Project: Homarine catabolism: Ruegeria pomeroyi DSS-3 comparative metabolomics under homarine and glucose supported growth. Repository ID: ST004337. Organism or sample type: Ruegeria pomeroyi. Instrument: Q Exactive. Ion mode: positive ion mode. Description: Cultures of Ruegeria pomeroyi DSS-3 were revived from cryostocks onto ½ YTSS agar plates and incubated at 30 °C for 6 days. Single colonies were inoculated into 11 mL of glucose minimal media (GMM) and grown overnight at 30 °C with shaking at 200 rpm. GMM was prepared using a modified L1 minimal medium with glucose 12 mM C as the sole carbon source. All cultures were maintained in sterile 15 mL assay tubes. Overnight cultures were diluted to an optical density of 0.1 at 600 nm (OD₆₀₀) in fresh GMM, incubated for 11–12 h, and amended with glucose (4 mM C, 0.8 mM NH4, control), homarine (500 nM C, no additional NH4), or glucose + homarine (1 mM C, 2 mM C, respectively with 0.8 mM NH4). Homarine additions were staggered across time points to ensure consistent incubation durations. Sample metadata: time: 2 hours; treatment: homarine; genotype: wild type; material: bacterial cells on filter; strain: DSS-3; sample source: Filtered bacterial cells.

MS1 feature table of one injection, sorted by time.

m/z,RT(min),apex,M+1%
105.045,6.03,7.1e4,-
392.288,6.03,4.6e4,-
141.507,6.03,3.6e4,-
141.043,6.04,1.0e5,-
96.077,6.04,9.3e4,-
256.264,6.04,4.3e4,-
96.045,6.07,1.3e5,-
289.041,6.07,6.4e4,-
226.798,6.07,6.2e4,-
290.269,6.07,5.8e4,-
119.061,6.09,1.5e5,-
240.142,6.09,9.1e4,-
138.055,6.09,8.2e4,-
161.096,6.09,7.4e4,-
119.069,6.09,5.5e4,-
107.061,6.09,4.9e4,-
140.639,6.10,1.2e5,-
60.058,6.10,1.1e5,-
141.510,6.10,1.1e5,-
163.056,6.10,1.0e5,-
384.359,6.12,6.3e4,-
226.180,6.12,5.2e4,-
274.274,6.12,5.0e4,-
226.159,6.12,4.7e4,-
198.128,6.12,4.2e4,-
70.066,6.14,9.6e4,-
315.301,6.14,5.5e4,-
84.058,6.14,3.2e4,-
208.170,6.15,4.8e4,-
127.073,6.17,7.6e4,-
127.061,6.17,4.8e4,-
163.075,6.17,3.4e4,-
113.071,6.18,1.9e5,-
81.045,6.18,1.7e5,-
117.066,6.18,1.6e5,-
127.087,6.18,1.5e5,-
99.056,6.18,1.4e5,-
111.092,6.18,1.4e5,-
114.067,6.18,1.4e5,-
138.066,6.18,1.1e5,-
103.087,6.18,1.0e5,-
87.092,6.18,9.5e4,-
85.040,6.18,6.1e4,-
69.045,6.18,6.1e4,-
232.119,6.18,6.0e4,-
82.053,6.18,4.7e4,-
90.056,6.18,4.1e4,-
343.296,6.20,7.5e4,-
116.107,6.20,5.5e4,-
139.050,6.20,4.0e4,-
130.086,6.20,3.5e4,-
311.233,6.20,2.9e4,-
106.053,6.21,5.7e4,-
256.166,6.21,5.5e4,-
392.288,6.21,3.1e4,-
91.030,6.23,1.2e5,-
105.045,6.23,6.5e4,-
136.076,6.23,4.5e4,-
148.112,6.23,4.2e4,-
137.107,6.23,4.1e4,-
222.149,6.23,3.2e4,-
98.985,6.23,3.2e4,-
537.166,6.23,3.1e4,-
133.064,6.23,2.9e4,-
115.095,6.23,2.3e4,-
128.107,6.24,2.3e4,-
158.118,6.26,1.0e5,-
195.027,6.26,6.3e4,-
104.037,6.26,3.1e4,-
420.332,6.26,2.3e4,-
277.095,6.28,4.0e4,-
244.264,6.28,2.9e4,-
140.011,6.28,2.4e4,-
275.175,6.28,2.3e4,-
336.311,6.28,2.1e4,-
150.091,6.28,1.9e4,-
360.181,6.28,1.7e4,-
154.097,6.29,4.9e4,-
165.147,6.31,2.0e4,-
304.285,6.31,1.8e4,-
391.961,6.31,1.8e4,-
89.108,6.32,1.7e4,-
316.285,6.35,2.7e4,-
168.123,6.35,2.0e4,-
154.123,6.37,2.0e4,-
164.107,6.37,1.8e4,-
335.158,6.39,1.8e4,-
317.192,6.39,1.6e4,-
342.202,6.40,2.3e4,-
124.087,6.45,1.8e5,-
137.082,6.45,1.6e5,-
89.072,6.45,1.6e5,-
117.066,6.45,1.6e5,-
154.098,6.45,1.4e5,-
126.066,6.45,1.3e5,-
84.056,6.45,1.3e5,-
151.097,6.45,1.3e5,-
155.093,6.45,1.3e5,-
116.082,6.45,1.3e5,-
115.087,6.45,1.1e5,-
114.067,6.45,1.1e5,-
136.087,6.45,1.1e5,-
85.077,6.45,1.1e5,-
113.071,6.45,1.1e5,-
99.067,6.45,1.0e5,-
156.077,6.45,1.0e5,-
128.082,6.45,1.0e5,-
145.097,6.45,1.0e5,-
100.051,6.45,9.9e4,-
131.082,6.45,9.7e4,-
146.092,6.45,9.1e4,-
139.098,6.45,9.0e4,-
152.082,6.45,7.8e4,-
144.077,6.45,7.3e4,-
179.093,6.45,7.0e4,-
126.103,6.45,6.7e4,-
130.061,6.45,5.7e4,-
123.067,6.45,5.6e4,-
149.082,6.45,5.5e4,-
164.093,6.45,5.4e4,-
142.098,6.45,5.3e4,-
138.103,6.45,5.2e4,-
127.062,6.45,5.1e4,-
85.040,6.45,4.5e4,-
87.092,6.45,4.5e4,-
183.088,6.45,4.3e4,-
103.051,6.45,3.8e4,-
168.113,6.45,3.6e4,-
100.087,6.45,3.5e4,-
134.097,6.47,2.1e4,-
258.279,6.48,1.7e4,-
123.081,6.50,3.0e4,-
189.139,6.50,1.9e4,-
243.207,6.52,2.6e4,-
133.063,6.52,2.2e4,-
137.082,6.53,6.9e4,-
167.093,6.53,3.3e4,-
166.098,6.55,2.1e4,-
165.139,6.57,2.4e4,-
139.050,6.58,3.3e4,-
194.067,6.63,2.2e4,-
60.058,6.65,7.1e4,-
242.158,6.66,1.8e4,-
111.092,6.68,1.9e5,-
136.087,6.68,1.9e5,-
127.087,6.68,1.8e5,-
88.051,6.68,1.7e5,-
103.051,6.68,1.5e5,-
153.077,6.68,1.4e5,-
125.071,6.68,1.3e5,-
152.082,6.68,1.3e5,-
138.066,6.68,1.3e5,-
89.035,6.68,1.3e5,-
168.113,6.68,1.2e5,-
130.061,6.68,1.2e5,-
97.084,6.68,1.2e5,-
129.066,6.68,1.2e5,-
132.077,6.68,1.2e5,-
100.087,6.68,1.1e5,-
109.076,6.68,1.0e5,-
156.113,6.68,1.0e5,-
163.098,6.68,9.9e4,-
129.103,6.68,9.8e4,-
85.040,6.68,9.7e4,-
149.082,6.68,9.3e4,-
127.062,6.68,9.2e4,-
99.092,6.68,8.9e4,-
176.140,6.68,8.0e4,-
111.067,6.68,7.7e4,-
165.077,6.68,7.6e4,-
195.088,6.68,7.6e4,-
159.077,6.68,7.2e4,-
100.040,6.68,7.0e4,-
69.045,6.68,7.0e4,-
206.103,6.68,7.0e4,-
150.103,6.68,7.0e4,-
96.056,6.68,6.8e4,-
187.108,6.68,6.6e4,-
217.120,6.68,6.3e4,-
157.097,6.68,6.2e4,-
195.122,6.68,6.0e4,-
113.046,6.68,6.0e4,-
155.082,6.68,6.0e4,-
139.087,6.68,5.9e4,-
108.056,6.68,5.9e4,-
127.050,6.68,5.0e4,-
154.072,6.68,4.9e4,-
127.074,6.68,4.6e4,-
105.067,6.68,4.6e4,-
133.063,6.68,4.1e4,-
234.135,6.68,4.1e4,-
170.129,6.68,3.7e4,-
119.083,6.68,3.7e4,-
233.114,6.68,3.6e4,-
139.050,6.68,3.6e4,-
202.180,6.68,3.4e4,-
204.124,6.68,3.3e4,-
134.072,6.68,3.1e4,-
189.087,6.68,2.5e4,-
72.045,6.68,2.2e4,-
